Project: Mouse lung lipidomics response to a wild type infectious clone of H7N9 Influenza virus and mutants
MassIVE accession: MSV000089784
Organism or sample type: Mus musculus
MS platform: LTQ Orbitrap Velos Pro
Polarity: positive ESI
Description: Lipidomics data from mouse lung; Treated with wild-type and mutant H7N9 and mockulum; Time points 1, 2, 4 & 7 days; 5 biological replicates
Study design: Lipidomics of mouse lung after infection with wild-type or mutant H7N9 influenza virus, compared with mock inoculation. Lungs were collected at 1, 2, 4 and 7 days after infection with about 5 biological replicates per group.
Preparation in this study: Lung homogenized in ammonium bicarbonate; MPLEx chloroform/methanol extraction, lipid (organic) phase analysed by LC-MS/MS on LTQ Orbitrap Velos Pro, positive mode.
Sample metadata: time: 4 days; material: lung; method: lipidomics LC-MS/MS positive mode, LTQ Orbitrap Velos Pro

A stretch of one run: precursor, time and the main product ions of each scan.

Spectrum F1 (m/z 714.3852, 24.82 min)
```text
181.025/43
184.072/138
219.173/27
245.091/27
283.108/49
313.118/107
339.167/21
369.181/535
557.203/300
613.265/1000
669.328/930
```

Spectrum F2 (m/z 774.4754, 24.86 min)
```text
181.159/55
184.101/204
385.411/86
410.277/46
436.325/57
490.304/48
589.662/335
633.575/129
674.580/80
676.523/53
702.100/44
711.678/96
714.663/137
715.664/73
716.572/49
718.552/48
729.539/84
730.639/42
731.702/117
738.636/49
756.603/1000
757.490/82
```

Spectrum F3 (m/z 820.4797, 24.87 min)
```text
92.002/56
124.999/74
184.072/1000
249.254/53
280.993/53
337.981/59
623.033/68
627.512/58
669.504/67
733.458/101
798.399/63
820.481/138
```

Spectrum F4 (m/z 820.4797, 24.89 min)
```text
184.097/105
546.407/68
603.656/80
621.493/131
627.223/63
634.841/118
635.734/949
679.631/148
695.638/69
715.550/75
733.847/124
739.526/65
759.447/69
760.718/143
773.593/814
784.611/195
785.600/86
788.846/108
789.526/1000
801.725/211
802.669/792
803.736/156
```

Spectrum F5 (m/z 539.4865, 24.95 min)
```text
185.052/233
199.064/67
256.135/66
324.337/21
393.379/1000
394.287/29
395.383/86
407.383/26
464.467/201
506.187/41
521.361/72
522.164/113
```

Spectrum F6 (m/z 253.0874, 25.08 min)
```text
109.129/44
121.111/40
123.124/23
125.093/41
137.165/43
139.069/22
153.172/38
155.187/31
169.003/49
177.052/101
179.110/22
189.194/26
193.032/227
195.045/917
197.162/73
207.159/69
210.203/28
211.057/866
217.248/268
225.192/32
235.177/1000
236.179/59
```

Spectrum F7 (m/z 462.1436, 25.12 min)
```text
332.267/22
365.226/22
399.310/130
402.336/24
417.131/97
443.444/44
445.003/1000
445.919/26
```

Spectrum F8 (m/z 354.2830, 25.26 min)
```text
103.057/1000
175.076/762
267.076/39
309.225/50
336.310/102
337.233/360
```

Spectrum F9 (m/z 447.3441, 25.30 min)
```text
99.137/153
141.074/826
141.838/24
148.959/36
167.050/29
287.300/52
289.225/1000
293.271/24
307.162/388
341.848/23
343.075/61
363.274/30
384.187/68
387.250/63
389.193/101
391.208/43
402.266/80
405.143/32
411.364/35
429.417/291
430.344/144
431.171/832
```

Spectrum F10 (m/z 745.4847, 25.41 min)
```text
191.031/591
325.162/41
410.231/242
452.303/55
461.200/27
508.305/98
532.159/330
555.322/30
560.390/30
588.312/273
604.597/124
615.411/29
644.380/1000
645.366/58
647.575/64
651.507/34
686.878/36
687.597/26
699.468/64
700.460/968
727.388/125
728.291/52
```

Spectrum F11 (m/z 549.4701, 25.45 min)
```text
197.040/20
199.070/30
201.107/158
322.291/130
365.397/29
403.451/27
405.355/60
407.388/1000
408.439/37
474.517/55
531.413/73
532.376/35
```

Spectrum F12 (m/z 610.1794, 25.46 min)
```text
149.044/154
167.054/34
184.072/36
221.083/256
225.042/24
239.093/122
266.998/46
281.049/148
285.008/282
299.060/175
344.974/52
355.068/1000
400.982/108
415.034/99
418.993/72
```

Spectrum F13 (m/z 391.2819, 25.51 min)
```text
71.099/155
113.058/360
148.944/973
166.957/211
260.991/214
279.091/1000
279.739/67
333.078/21
373.320/127
374.272/43
```

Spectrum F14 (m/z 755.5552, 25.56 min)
```text
481.256/113
523.395/86
549.397/155
572.602/134
599.847/100
614.655/99
632.528/95
639.534/97
657.519/162
671.230/102
673.297/97
678.924/177
692.530/198
695.736/176
696.515/1000
697.538/229
699.277/94
710.513/130
720.366/147
723.542/113
737.581/377
738.562/277
```

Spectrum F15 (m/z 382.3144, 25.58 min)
```text
103.101/1000
175.107/626
196.234/23
269.312/22
322.290/56
323.303/63
324.229/38
326.319/32
337.190/463
338.003/23
347.352/46
350.726/28
364.331/405
365.306/162
```

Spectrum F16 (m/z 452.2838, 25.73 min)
```text
191.128/26
258.280/60
327.281/29
389.369/113
392.257/58
393.379/35
396.346/26
407.243/1000
408.414/30
409.421/29
416.365/48
433.449/52
434.360/385
435.337/166
```

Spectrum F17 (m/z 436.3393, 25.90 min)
```text
100.080/31
324.954/41
373.212/29
387.144/95
391.235/1000
392.072/24
418.155/104
419.214/112
```

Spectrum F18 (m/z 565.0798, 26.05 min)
```text
298.939/31
357.237/34
371.039/1000
419.459/101
423.231/29
435.192/41
471.427/31
477.312/57
491.485/30
502.540/36
504.716/58
505.361/109
507.289/104
519.470/68
520.763/45
522.314/30
529.242/31
530.189/32
546.410/173
547.455/459
548.470/177
549.125/36
```

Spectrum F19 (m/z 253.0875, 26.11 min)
```text
111.034/28
125.131/77
139.031/25
143.134/30
151.156/48
165.173/38
169.006/70
175.038/60
177.070/33
193.028/146
194.986/688
195.930/38
197.072/97
207.163/135
208.122/35
210.194/30
210.977/790
217.185/170
221.277/35
225.167/71
235.135/1000
235.928/51
```

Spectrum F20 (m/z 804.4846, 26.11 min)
```text
100.112/32
144.864/31
146.981/40
176.970/34
184.072/1000
400.318/47
619.519/100
621.484/115
641.650/34
741.067/31
```

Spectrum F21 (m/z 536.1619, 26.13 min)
```text
100.112/22
147.065/49
149.044/649
167.054/133
221.083/111
223.062/106
225.042/42
239.093/52
281.050/833
299.060/1000
326.964/66
341.016/98
344.974/261
355.068/39
359.027/150
415.034/413
```

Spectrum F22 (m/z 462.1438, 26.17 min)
```text
381.368/21
388.323/23
399.326/77
402.361/24
417.134/76
443.367/85
445.197/1000
446.278/23
```

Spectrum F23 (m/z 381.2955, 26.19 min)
```text
125.083/28
151.132/46
219.138/26
221.079/62
241.239/27
249.294/34
265.242/34
269.097/74
283.271/30
297.203/41
299.025/34
303.186/28
307.169/37
321.257/76
323.155/59
325.208/204
335.292/65
336.299/105
339.162/38
345.273/107
363.276/1000
364.277/65
```

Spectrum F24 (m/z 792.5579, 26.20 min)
```text
95.085/35
124.999/24
143.130/20
184.072/1000
185.076/135
186.078/49
190.135/31
191.142/155
192.144/28
253.997/22
458.090/22
465.233/58
509.202/50
556.613/24
607.551/163
651.456/40
651.686/22
```

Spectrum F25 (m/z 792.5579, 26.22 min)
```text
183.941/34
605.606/132
606.607/154
607.579/1000
651.545/74
698.528/21
699.511/62
700.488/26
716.425/129
745.539/45
746.587/40
761.481/197
774.582/327
775.442/33
```

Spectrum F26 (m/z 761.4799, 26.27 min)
```text
179.094/26
183.972/193
184.953/32
203.107/59
219.106/1000
281.001/40
282.095/36
430.095/27
505.120/25
506.002/38
519.588/26
520.266/27
575.569/38
576.482/129
632.454/81
660.438/28
688.283/185
718.562/33
743.015/30
744.225/341
```

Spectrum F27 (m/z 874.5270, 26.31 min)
```text
183.977/55
508.225/72
566.431/53
575.464/69
590.351/129
618.424/53
689.698/1000
700.571/51
716.575/54
728.714/48
742.444/57
773.564/71
787.474/396
789.760/83
798.696/60
815.521/86
816.601/96
824.688/86
838.792/68
842.724/96
856.543/697
857.689/128
```

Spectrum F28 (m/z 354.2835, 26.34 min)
```text
103.079/1000
175.056/743
266.997/34
309.299/37
336.372/120
337.255/401
```

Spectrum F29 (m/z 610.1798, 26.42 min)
```text
149.044/167
167.055/39
184.072/54
221.083/292
225.041/26
239.094/138
266.998/48
281.050/141
285.008/304
299.060/186
311.293/120
344.975/56
355.068/1000
400.983/119
415.034/96
418.993/67
489.052/25
```

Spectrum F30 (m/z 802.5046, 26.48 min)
```text
184.088/129
467.406/54
476.477/54
497.152/47
536.213/47
603.620/225
617.586/1000
618.320/60
659.682/60
660.687/48
661.707/67
715.575/76
716.899/57
717.582/91
728.417/49
743.278/338
744.373/76
755.083/82
766.734/86
784.435/515
785.585/125
794.436/90
```
